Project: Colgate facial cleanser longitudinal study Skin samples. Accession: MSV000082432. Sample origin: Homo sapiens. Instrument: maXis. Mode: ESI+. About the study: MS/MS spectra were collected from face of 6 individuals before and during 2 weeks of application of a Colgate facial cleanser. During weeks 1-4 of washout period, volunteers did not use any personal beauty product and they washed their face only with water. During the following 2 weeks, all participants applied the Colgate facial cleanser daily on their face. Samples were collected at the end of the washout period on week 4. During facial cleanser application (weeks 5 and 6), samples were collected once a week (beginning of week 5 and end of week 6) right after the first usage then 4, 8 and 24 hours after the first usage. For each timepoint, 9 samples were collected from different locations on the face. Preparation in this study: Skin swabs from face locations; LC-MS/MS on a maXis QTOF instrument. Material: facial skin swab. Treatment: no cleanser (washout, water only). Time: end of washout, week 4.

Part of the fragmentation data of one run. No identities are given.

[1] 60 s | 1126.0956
++++ (above 50% of base peak) at m/z 205.0981.
+++ (15-50%) at m/z 188.0709	922.0031.
++ (4-15%) at m/z 206.0965	943.9827	923.0062.
+ (below 4%) at m/z 159.0904	189.0770	789.9841	565.9816.

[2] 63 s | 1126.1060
++++ (above 50% of base peak) at m/z 205.0966.
+++ (15-50%) at m/z 188.0700	922.0096.
++ (4-15%) at m/z 206.0971	923.0243	790.0014	207.1062.
+ (below 4%) at m/z 565.9678	146.0638	229.9160.

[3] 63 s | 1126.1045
++++ (above 50% of base peak) at m/z 205.0968.
+++ (15-50%) at m/z 188.0704	922.0121.
++ (4-15%) at m/z 206.1025	923.0031	189.0792.
+ (below 4%) at m/z 225.0672	944.0265	236.9722	207.1027.

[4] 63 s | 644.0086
++++ (above 50% of base peak) at m/z 644.0160.
+++ (15-50%) at m/z 443.9920	595.0826	283.0161	409.9640.
++ (4-15%) at m/z 591.3239	379.0252	334.2137	477.9843	581.0377.

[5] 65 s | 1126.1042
++++ (above 50% of base peak) at m/z 205.0965.
+++ (15-50%) at m/z 188.0696	922.0046.
++ (4-15%) at m/z 206.0994	923.0211	677.9841	943.9926	203.0499.
+ (below 4%) at m/z 565.9528	1056.5713.

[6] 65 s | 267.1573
++++ (above 50% of base peak) at m/z 267.1556.
+++ (15-50%) at m/z 123.1132	137.1252	136.0753	183.1013.
++ (4-15%) at m/z 239.0825	226.8931	242.9126	231.2210	95.0874.

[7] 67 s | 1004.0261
++++ (above 50% of base peak) at m/z 943.9939.
+++ (15-50%) at m/z 944.9930.
++ (4-15%) at m/z 249.0706	526.8082	643.0052	549.0455	499.7528	510.9615	561.1185	317.1903.

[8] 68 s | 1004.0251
++++ (above 50% of base peak) at m/z 943.9968.
+++ (15-50%) at m/z 945.0016	350.8943.
++ (4-15%) at m/z 441.9861	945.9971	330.9689	975.9830	223.8967	433.9397	84.0745.

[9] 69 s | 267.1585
++++ (above 50% of base peak) at m/z 162.9120	101.0598	201.9764	241.0342	166.0848	190.1303	201.9164	249.1451	230.0764	249.0996.

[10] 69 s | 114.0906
++++ (above 50% of base peak) at m/z 114.0888.
+++ (15-50%) at m/z 97.0647.

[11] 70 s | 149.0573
++++ (above 50% of base peak) at m/z 149.0576.
+++ (15-50%) at m/z 132.0421	130.0128	105.0386.

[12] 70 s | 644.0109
++++ (above 50% of base peak) at m/z 644.0074.
+++ (15-50%) at m/z 413.2354	381.0866	409.1394.
++ (4-15%) at m/z 299.1836	406.2560	327.2260	318.9523	642.2034	164.9179.

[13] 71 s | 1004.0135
++++ (above 50% of base peak) at m/z 943.9933.
+++ (15-50%) at m/z 944.9935.
++ (4-15%) at m/z 84.0751	945.0543	451.9789	713.8613	338.1713	922.0182	477.2609	902.0386.

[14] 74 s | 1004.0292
++++ (above 50% of base peak) at m/z 943.9800.
+++ (15-50%) at m/z 80.9492	944.9796	945.0074.
++ (4-15%) at m/z 281.1008	183.1078	581.7949	311.1566	921.9598	314.9099.

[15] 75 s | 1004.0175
++++ (above 50% of base peak) at m/z 943.9897.
++ (4-15%) at m/z 354.9512	944.9883	763.8114	716.0561	519.8836	249.0487	990.3502	567.8478	466.9060.

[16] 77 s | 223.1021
++++ (above 50% of base peak) at m/z 223.0985.
+++ (15-50%) at m/z 159.9730	165.0457	125.0927	183.1011.
++ (4-15%) at m/z 171.0131	181.0105	200.9694.

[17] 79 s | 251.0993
++++ (above 50% of base peak) at m/z 249.1739	181.0443	213.0160	185.1051.
+++ (15-50%) at m/z 215.1410.

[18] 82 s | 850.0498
++++ (above 50% of base peak) at m/z 808.0000	850.0434.
+++ (15-50%) at m/z 809.0031	675.9839.
++ (4-15%) at m/z 543.9542	227.0857	635.9996	246.9159	655.9553	298.9174.

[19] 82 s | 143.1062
++++ (above 50% of base peak) at m/z 143.1091.
+++ (15-50%) at m/z 85.0651	97.9683	113.9664.

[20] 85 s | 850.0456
++++ (above 50% of base peak) at m/z 808.0035.
+++ (15-50%) at m/z 850.0456	809.0002	248.9216.
++ (4-15%) at m/z 675.9816	299.9228	655.9645	206.1040	431.9391	287.9989.

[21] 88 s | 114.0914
++++ (above 50% of base peak) at m/z 114.0908.
+++ (15-50%) at m/z 97.0644.

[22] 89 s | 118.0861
++++ (above 50% of base peak) at m/z 118.0850.
+ (below 4%) at m/z 112.0785.

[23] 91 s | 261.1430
++++ (above 50% of base peak) at m/z 132.1007.
+++ (15-50%) at m/z 130.0464	159.0945	243.2311.
++ (4-15%) at m/z 243.9932	132.1273.

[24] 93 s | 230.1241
++++ (above 50% of base peak) at m/z 183.1153.
+++ (15-50%) at m/z 118.0879.
++ (4-15%) at m/z 184.1167	213.1228	153.0918	211.1017	109.0977	107.0864	205.1805	116.0729.

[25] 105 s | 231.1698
++++ (above 50% of base peak) at m/z 231.1728.
+++ (15-50%) at m/z 132.1000	195.0695	166.1666.
++ (4-15%) at m/z 212.9697	172.0608	167.0630	208.9749.

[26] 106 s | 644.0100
++++ (above 50% of base peak) at m/z 353.1289	306.0600	339.2217	229.0319	555.2258	641.5254.
+++ (15-50%) at m/z 312.9979	326.1556	412.2190	360.1642.

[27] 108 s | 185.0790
++++ (above 50% of base peak) at m/z 185.0775.
+++ (15-50%) at m/z 167.1059	163.1118	161.9685	167.9977.
++ (4-15%) at m/z 94.0699	159.9680	170.0559.

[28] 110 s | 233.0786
++++ (above 50% of base peak) at m/z 233.0758.
+++ (15-50%) at m/z 204.9676.
++ (4-15%) at m/z 207.1308.

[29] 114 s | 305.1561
++++ (above 50% of base peak) at m/z 305.1527.
++ (4-15%) at m/z 84.0483	303.2490	115.0733	155.1043	170.0082	149.0954	264.0742	258.1516	221.0115.

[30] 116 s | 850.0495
++++ (above 50% of base peak) at m/z 808.0098.
+++ (15-50%) at m/z 850.0557	809.0120.
++ (4-15%) at m/z 675.9905	391.9269	676.9638	451.9503	655.9748	583.9773	503.9516.

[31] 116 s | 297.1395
++++ (above 50% of base peak) at m/z 166.0854.
+++ (15-50%) at m/z 120.0800	295.1187	239.2293	257.2499	165.1153	171.1736	130.0461	163.1438	137.0778.

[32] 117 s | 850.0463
++++ (above 50% of base peak) at m/z 808.0004.
+++ (15-50%) at m/z 850.0479.
++ (4-15%) at m/z 675.9902	563.9724	809.0188	411.9376	523.9615	236.9569	207.0362	543.9633.

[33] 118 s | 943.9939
++++ (above 50% of base peak) at m/z 943.9930.
++ (4-15%) at m/z 137.0520	424.4835	911.1672	311.1237	700.3292	868.1053.
+ (below 4%) at m/z 319.1196	349.0739	690.0589.

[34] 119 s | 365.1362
++++ (above 50% of base peak) at m/z 365.1398.
+++ (15-50%) at m/z 341.1819.
++ (4-15%) at m/z 321.1291	347.1807	207.1470	178.9938	303.1510	363.1611	319.1443	328.2060.

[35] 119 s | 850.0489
++++ (above 50% of base peak) at m/z 808.0024.
+++ (15-50%) at m/z 850.0424.
++ (4-15%) at m/z 675.9824	809.0002	359.9481	245.9375	543.9619	387.1181	599.2452	583.9681.

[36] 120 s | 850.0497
++++ (above 50% of base peak) at m/z 808.0011.
+++ (15-50%) at m/z 850.0430	809.0026.
++ (4-15%) at m/z 635.9632	675.9664	675.9990	299.9375	227.9255	431.9476	563.9506.

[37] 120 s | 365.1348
++++ (above 50% of base peak) at m/z 365.1370	363.1640.
+++ (15-50%) at m/z 342.1845.
++ (4-15%) at m/z 303.1519	133.0587	341.1708	363.2117	319.1601	280.1616	120.0803.

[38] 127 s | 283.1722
++++ (above 50% of base peak) at m/z 283.1686	133.0829.
+++ (15-50%) at m/z 177.1119	89.0569	179.1170	136.1230.
++ (4-15%) at m/z 223.1619	181.1244	239.1452	223.0983.

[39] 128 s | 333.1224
++++ (above 50% of base peak) at m/z 149.0576	333.1180.
+++ (15-50%) at m/z 167.0671	188.0721	205.0898	150.0618	275.1141	331.2542	183.0822.
++ (4-15%) at m/z 279.0761.

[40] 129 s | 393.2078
++++ (above 50% of base peak) at m/z 393.2092.
+++ (15-50%) at m/z 149.0261.
++ (4-15%) at m/z 231.0690	116.9697	245.1290	181.0936	86.0965	181.1227	164.0755	320.0934.

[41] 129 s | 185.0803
++++ (above 50% of base peak) at m/z 185.0783.
+++ (15-50%) at m/z 163.1120	154.0638	145.1064.
++ (4-15%) at m/z 149.0285	99.0617.

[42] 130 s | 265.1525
++++ (above 50% of base peak) at m/z 166.0884	161.0552	85.1007	249.1101.
+++ (15-50%) at m/z 121.0814	192.0896	263.1480	160.9905	209.0775	241.9126.

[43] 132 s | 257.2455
++++ (above 50% of base peak) at m/z 156.1370.
+++ (15-50%) at m/z 111.0828	254.1102	95.0865	199.1031	137.0585	210.9783	105.0302	109.1005	208.0539.

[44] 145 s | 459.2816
++++ (above 50% of base peak) at m/z 191.1046	209.1191	133.0868	245.1067.
+++ (15-50%) at m/z 177.1111	178.1153	237.0706	245.1924	303.9870	131.0512.

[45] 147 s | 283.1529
++++ (above 50% of base peak) at m/z 283.1508.
++ (4-15%) at m/z 265.1446	128.1504	177.0883	144.0824	281.1567	131.1130	177.1141	244.2275	99.0440.

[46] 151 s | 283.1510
++++ (above 50% of base peak) at m/z 283.1478.
++ (4-15%) at m/z 265.1411	281.1345	217.1306	137.1351	150.1331	97.0619	172.0670	111.1182	206.9730.

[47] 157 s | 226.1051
++++ (above 50% of base peak) at m/z 226.1040.
++ (4-15%) at m/z 139.1111	209.1947	113.0231	197.1582	127.0798	125.0893	123.1181	149.0959	121.0975.

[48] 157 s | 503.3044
++++ (above 50% of base peak) at m/z 503.2980	133.0845.
+++ (15-50%) at m/z 221.1398	267.1572	175.0987	177.1094	89.0601	431.1700	279.1194	179.0244.

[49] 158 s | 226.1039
++++ (above 50% of base peak) at m/z 226.1050.
++ (4-15%) at m/z 181.0829	85.0288	123.1174	207.0942	209.1579	165.1378	127.0792	113.0176	149.0909.

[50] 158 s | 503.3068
++++ (above 50% of base peak) at m/z 177.1111	503.3051.
+++ (15-50%) at m/z 133.0841	500.2042	134.0938	279.1270	89.0579	267.1620	311.1279	137.0568.

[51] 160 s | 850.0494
++++ (above 50% of base peak) at m/z 807.9959.
+++ (15-50%) at m/z 675.9753	809.0014	850.0425.
++ (4-15%) at m/z 695.9774	227.9324	451.9606	339.9230	237.9739	248.9171.

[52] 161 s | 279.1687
++++ (above 50% of base peak) at m/z 261.1327	86.0955	120.0780	139.0759	149.0221	165.0561	114.0900	205.0229	233.0743	205.0908.

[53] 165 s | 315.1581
++++ (above 50% of base peak) at m/z 279.1368	211.0741.
+++ (15-50%) at m/z 149.0608	120.0799	251.1050	225.1205	193.0902	261.1857	101.0600	193.0634.

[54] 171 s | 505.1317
++++ (above 50% of base peak) at m/z 505.1306.
+++ (15-50%) at m/z 162.0303	157.1397	339.2212	487.2710	177.1167.
++ (4-15%) at m/z 219.1006	365.1077	209.1543	86.0982.

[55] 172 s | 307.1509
++++ (above 50% of base peak) at m/z 307.1472.
++ (4-15%) at m/z 289.1454	166.0910	181.0499	110.0690	95.0872	211.0699	130.0674	287.1286	274.1544.

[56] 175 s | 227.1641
++++ (above 50% of base peak) at m/z 127.1111	227.1677	209.1867	209.1490	210.1601.
+++ (15-50%) at m/z 151.1091	123.0792	109.1038	187.0427	157.1289.

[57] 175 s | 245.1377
++++ (above 50% of base peak) at m/z 245.1406.
+++ (15-50%) at m/z 97.1003	189.1107	171.0988.
++ (4-15%) at m/z 132.1012	227.1238	185.1184.

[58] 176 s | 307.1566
++++ (above 50% of base peak) at m/z 177.1146	133.0864	283.1759	289.1501	111.0788	267.1490	89.0592	287.1315	264.1985	90.0666.

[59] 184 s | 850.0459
++++ (above 50% of base peak) at m/z 807.9999.
+++ (15-50%) at m/z 850.0505	809.0180	603.2073.
++ (4-15%) at m/z 675.9816	413.0959	407.0349	363.1650	267.1208	226.9158.

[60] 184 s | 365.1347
++++ (above 50% of base peak) at m/z 365.1366.
+++ (15-50%) at m/z 175.0796	347.1854	363.1713	89.0608.
++ (4-15%) at m/z 251.1317	249.0744	221.1503	239.1490	132.0581.

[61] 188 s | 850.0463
++++ (above 50% of base peak) at m/z 808.0026.
+++ (15-50%) at m/z 850.0525	809.0069.
++ (4-15%) at m/z 452.9316	675.9781	268.9337	387.1699	563.9766	584.9884	308.9586.

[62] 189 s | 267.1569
++++ (above 50% of base peak) at m/z 267.1554.
+++ (15-50%) at m/z 249.1106	209.1186.
++ (4-15%) at m/z 159.0797	221.1198	165.0910	245.0392	249.1449	99.0794	210.1236.

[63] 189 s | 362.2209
++++ (above 50% of base peak) at m/z 133.0843	177.1088	327.1992.
+++ (15-50%) at m/z 89.0630	179.0240	326.1764	279.1018	163.0810	219.1134	167.0662.

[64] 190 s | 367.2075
++++ (above 50% of base peak) at m/z 367.2121	365.1308.
+++ (15-50%) at m/z 365.1916	309.1702	333.2027	267.1170	89.0581.
++ (4-15%) at m/z 351.1544	304.0603	160.0789.

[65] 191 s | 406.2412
++++ (above 50% of base peak) at m/z 133.0845	143.1082	391.1948	389.1950	93.0690	219.1191	177.1149	207.0909	232.1654	177.0511.

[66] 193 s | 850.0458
++++ (above 50% of base peak) at m/z 808.0034.
+++ (15-50%) at m/z 850.0539	809.0130	675.9971.
++ (4-15%) at m/z 299.9267	320.9164	583.9714	563.9677	471.9667	326.0935.

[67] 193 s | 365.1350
++++ (above 50% of base peak) at m/z 365.1322.
+++ (15-50%) at m/z 363.1792	307.1496	149.0858	243.0959	259.1311	291.1664	103.0527	93.0703	209.1099.

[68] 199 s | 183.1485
++++ (above 50% of base peak) at m/z 183.1471.
+++ (15-50%) at m/z 159.9711	156.1416	141.9577	131.9766	143.0880	95.0477	153.0574	177.9733	165.0935.

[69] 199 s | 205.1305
++++ (above 50% of base peak) at m/z 205.1333.
+++ (15-50%) at m/z 178.1230.
++ (4-15%) at m/z 171.0970.

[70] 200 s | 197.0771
++++ (above 50% of base peak) at m/z 197.0750.
++ (4-15%) at m/z 109.1016	178.1222.
+ (below 4%) at m/z 124.1171.

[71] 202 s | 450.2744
++++ (above 50% of base peak) at m/z 202.1315	187.0589	239.1281	404.2343	88.0492	232.1419	164.1059	225.1068	134.0857	267.1208.

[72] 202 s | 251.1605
++++ (above 50% of base peak) at m/z 251.1620.
++ (4-15%) at m/z 214.0796	176.1274	95.0844	109.1036	137.0932	211.0908	249.1145.
+ (below 4%) at m/z 209.1518	178.0894.

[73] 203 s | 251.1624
++++ (above 50% of base peak) at m/z 251.1605.
++ (4-15%) at m/z 232.1355	175.0650	179.0080	171.0819	249.1612	175.1209	199.0570	245.9732.

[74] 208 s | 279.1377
++++ (above 50% of base peak) at m/z 151.1164	171.0662	149.0223	180.1377	133.1025	97.0645	201.0109	83.0802	187.1118	273.1228.

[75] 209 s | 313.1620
++++ (above 50% of base peak) at m/z 313.1622.
+++ (15-50%) at m/z 97.1009	216.1755	172.0632	181.0815	311.1295	295.1750.
++ (4-15%) at m/z 294.2206	293.1898	311.1776.

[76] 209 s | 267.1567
++++ (above 50% of base peak) at m/z 267.1556.
++ (4-15%) at m/z 231.1343	239.1817	203.1288	231.1905	210.1570	149.0999	137.0620	105.0681	202.1660.

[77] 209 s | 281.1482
++++ (above 50% of base peak) at m/z 281.1446.
+++ (15-50%) at m/z 107.0505	187.1128	181.0442	265.1499	205.1952	147.0856	147.1202	179.1582	133.0632.

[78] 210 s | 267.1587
++++ (above 50% of base peak) at m/z 169.9939	220.1311	245.0997	109.0649	153.1311	174.1353	175.0950	243.0355	209.1529.
+++ (15-50%) at m/z 213.1613.

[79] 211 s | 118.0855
++++ (above 50% of base peak) at m/z 118.0836.

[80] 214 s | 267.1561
++++ (above 50% of base peak) at m/z 267.1549.
++ (4-15%) at m/z 249.1431	104.0754	129.0586	189.1299	153.1248	173.1123	101.0582	193.0604	265.1349.

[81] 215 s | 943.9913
++++ (above 50% of base peak) at m/z 943.9805.
++ (4-15%) at m/z 289.0920	154.0974	201.1322	331.1143	291.1616	187.0695	252.1864	447.1292	193.1250.

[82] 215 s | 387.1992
++++ (above 50% of base peak) at m/z 387.1987.
+++ (15-50%) at m/z 385.2456	229.1529.
++ (4-15%) at m/z 331.2297	139.1071	309.2153	195.1739	339.1125	165.1305	219.0211.

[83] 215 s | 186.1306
++++ (above 50% of base peak) at m/z 163.1156.
+++ (15-50%) at m/z 101.0620	147.0890	164.1158	84.9583	133.1008	167.1054	128.0662.

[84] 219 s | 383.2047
++++ (above 50% of base peak) at m/z 383.2026	123.0400	381.2006.
+++ (15-50%) at m/z 381.0203	177.0902	182.0877	161.0959	323.1960	289.1827	99.0432.

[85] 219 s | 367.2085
++++ (above 50% of base peak) at m/z 367.2072	365.1331.
+++ (15-50%) at m/z 365.1962	183.1029.
++ (4-15%) at m/z 96.0879	249.1100	348.1927	250.1469	185.0893	117.0874.

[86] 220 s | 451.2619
++++ (above 50% of base peak) at m/z 451.2647.
+++ (15-50%) at m/z 249.1070	449.2377	449.2064	365.2255.
++ (4-15%) at m/z 371.2253	132.0121	317.2055	293.2075	251.1248.

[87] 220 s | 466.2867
++++ (above 50% of base peak) at m/z 466.2888.
+++ (15-50%) at m/z 133.0865	219.1270	132.0827	97.1027	420.2880.
++ (4-15%) at m/z 464.1965	269.1147	151.0796	350.2035.

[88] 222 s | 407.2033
++++ (above 50% of base peak) at m/z 407.2006.
+++ (15-50%) at m/z 251.1252.
++ (4-15%) at m/z 252.1267	251.0982	213.1568	405.1941	205.0787	347.1250	85.0300	229.0591.

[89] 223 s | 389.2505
++++ (above 50% of base peak) at m/z 389.2519.
++ (4-15%) at m/z 161.0995	331.2158	171.1006	355.2746	217.0832	227.1271	373.1744	373.2355	338.1198.

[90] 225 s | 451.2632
++++ (above 50% of base peak) at m/z 451.2645	449.2538.
+++ (15-50%) at m/z 139.1094	198.1317	268.1187	145.1051	393.2230	391.2365.
++ (4-15%) at m/z 125.0571	207.1038.

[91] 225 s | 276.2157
++++ (above 50% of base peak) at m/z 87.0456	259.1172.
+++ (15-50%) at m/z 201.1639	253.0827	182.0645	199.0268	228.1892	95.0895	257.2319	169.0828.

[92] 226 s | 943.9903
++++ (above 50% of base peak) at m/z 943.9834.
++ (4-15%) at m/z 415.2249	191.1116	245.1471	201.1358	522.2822	385.1289	239.1233	377.1429	228.1153.

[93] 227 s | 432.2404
++++ (above 50% of base peak) at m/z 432.2389.
+++ (15-50%) at m/z 156.0750	169.1239	140.1117	258.1514.
++ (4-15%) at m/z 171.1049	359.2508	237.1125	396.2287	374.3005.

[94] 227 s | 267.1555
++++ (above 50% of base peak) at m/z 267.1524.
+++ (15-50%) at m/z 249.1457.
++ (4-15%) at m/z 247.0832	102.0538	220.0978	171.1685	206.0854	248.1734	183.1015	251.2295.

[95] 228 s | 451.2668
++++ (above 50% of base peak) at m/z 451.2704	449.2478.
+++ (15-50%) at m/z 391.2097.
++ (4-15%) at m/z 295.0220	162.9845	256.0841	280.1234	339.2189	448.3172	283.1395.

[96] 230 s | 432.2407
++++ (above 50% of base peak) at m/z 417.2599	397.2294	185.0736	165.0564	258.1060	378.2104	432.2361	221.0366	194.1241	413.2527.

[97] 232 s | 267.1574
++++ (above 50% of base peak) at m/z 267.1553.
+++ (15-50%) at m/z 231.1808.
++ (4-15%) at m/z 203.1396	161.1313	227.0913	233.2325	109.0980	111.0804	137.0970	167.1420.

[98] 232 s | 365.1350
++++ (above 50% of base peak) at m/z 365.1371.
+++ (15-50%) at m/z 363.1812	235.1065.
++ (4-15%) at m/z 195.1253	363.2322	133.0964	333.1333	347.3246	329.2107	267.1076.

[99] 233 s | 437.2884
++++ (above 50% of base peak) at m/z 437.2850.
++ (4-15%) at m/z 251.1285	435.2446	435.2732	137.1412	99.0821	417.2541	418.2708	169.1033	166.0918.

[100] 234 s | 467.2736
++++ (above 50% of base peak) at m/z 467.2694.
+++ (15-50%) at m/z 465.2498	251.1237	267.1193	266.1488.
++ (4-15%) at m/z 386.2352	251.1629	277.0947	431.1899	279.1631.

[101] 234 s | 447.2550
++++ (above 50% of base peak) at m/z 447.2540	431.2296.
+++ (15-50%) at m/z 245.0765	291.2027	247.0908	171.0942	251.1532	327.2189	165.0844	445.2206.

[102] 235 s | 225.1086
++++ (above 50% of base peak) at m/z 225.1122.
+++ (15-50%) at m/z 97.0663	209.1508	207.0975.
++ (4-15%) at m/z 153.0519	185.0908	147.0037.

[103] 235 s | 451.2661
++++ (above 50% of base peak) at m/z 451.2655.
+++ (15-50%) at m/z 449.2505	133.0865	99.0778	124.0786.
++ (4-15%) at m/z 333.1805	281.1472	173.1251	238.1806	391.1686.

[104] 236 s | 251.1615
++++ (above 50% of base peak) at m/z 251.1603.
+ (below 4%) at m/z 225.1085	135.1130	121.0683	109.0984	127.1160	101.0573	229.9874	113.9616	232.0726.

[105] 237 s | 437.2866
++++ (above 50% of base peak) at m/z 437.2906	435.2722	435.2342.
+++ (15-50%) at m/z 314.0646	259.1030	193.1197	211.0627.
++ (4-15%) at m/z 295.1573	344.9703	164.0770.

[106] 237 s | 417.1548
++++ (above 50% of base peak) at m/z 415.3388.
+++ (15-50%) at m/z 191.0674	414.3333	417.1595	181.0536	167.0680	401.2765	180.0774	372.2155	99.0396.

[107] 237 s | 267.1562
++++ (above 50% of base peak) at m/z 267.1538.
+++ (15-50%) at m/z 223.1705.
++ (4-15%) at m/z 177.1225	220.1577	111.1186	229.8147	244.0272	233.9145	173.0546.
+ (below 4%) at m/z 249.1691.

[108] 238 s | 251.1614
++++ (above 50% of base peak) at m/z 251.1578.
++ (4-15%) at m/z 233.1486	200.0072	229.9823	215.1361	249.2199	232.7567.

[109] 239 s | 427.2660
++++ (above 50% of base peak) at m/z 427.2661.
++ (4-15%) at m/z 425.2502	243.1500	408.2436	123.0861	377.2776	379.2740	384.2128	225.0153	237.1448.

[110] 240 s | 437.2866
++++ (above 50% of base peak) at m/z 437.2888.
+++ (15-50%) at m/z 435.2683.
++ (4-15%) at m/z 307.1987	417.2543	183.0571	231.1653	419.1835	203.1096	419.2824	113.0951.

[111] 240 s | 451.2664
++++ (above 50% of base peak) at m/z 451.2686.
+++ (15-50%) at m/z 449.2471	393.2226.
++ (4-15%) at m/z 250.1454	251.1248	244.1193	95.0492	207.1443	177.0885	159.1269.

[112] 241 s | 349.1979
++++ (above 50% of base peak) at m/z 349.1933.
+++ (15-50%) at m/z 175.0755	157.1002	160.0386	291.1583	287.1335	133.0601	146.0852	183.0954.
++ (4-15%) at m/z 345.1878.

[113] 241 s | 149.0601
++++ (above 50% of base peak) at m/z 149.0579.
++ (4-15%) at m/z 105.0310.

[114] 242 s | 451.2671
++++ (above 50% of base peak) at m/z 451.2657.
+++ (15-50%) at m/z 449.2489	335.1838	336.1862	393.2311	293.1396.
++ (4-15%) at m/z 377.1907	155.0744	416.2505	217.1395.

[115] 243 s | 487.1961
++++ (above 50% of base peak) at m/z 325.1390.
+++ (15-50%) at m/z 326.1419	165.0548	177.0511.
++ (4-15%) at m/z 185.0932	485.2692	195.1031	191.0768	222.0584	457.1453.

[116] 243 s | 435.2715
++++ (above 50% of base peak) at m/z 435.2708.
+++ (15-50%) at m/z 433.2578.
++ (4-15%) at m/z 261.1113	375.1499	433.2244	417.2539	262.1130	291.1866	229.0096	271.0680.

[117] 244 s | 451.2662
++++ (above 50% of base peak) at m/z 451.2717.
+++ (15-50%) at m/z 449.2452	393.2272	335.1765	449.2945	261.1145.
++ (4-15%) at m/z 433.2609	309.1624	277.1896	151.9750.

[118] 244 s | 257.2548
++++ (above 50% of base peak) at m/z 257.2552	239.1257	163.0726.
+++ (15-50%) at m/z 164.0825	212.2008	129.0988	201.1889	101.0613	221.1498	215.1981.
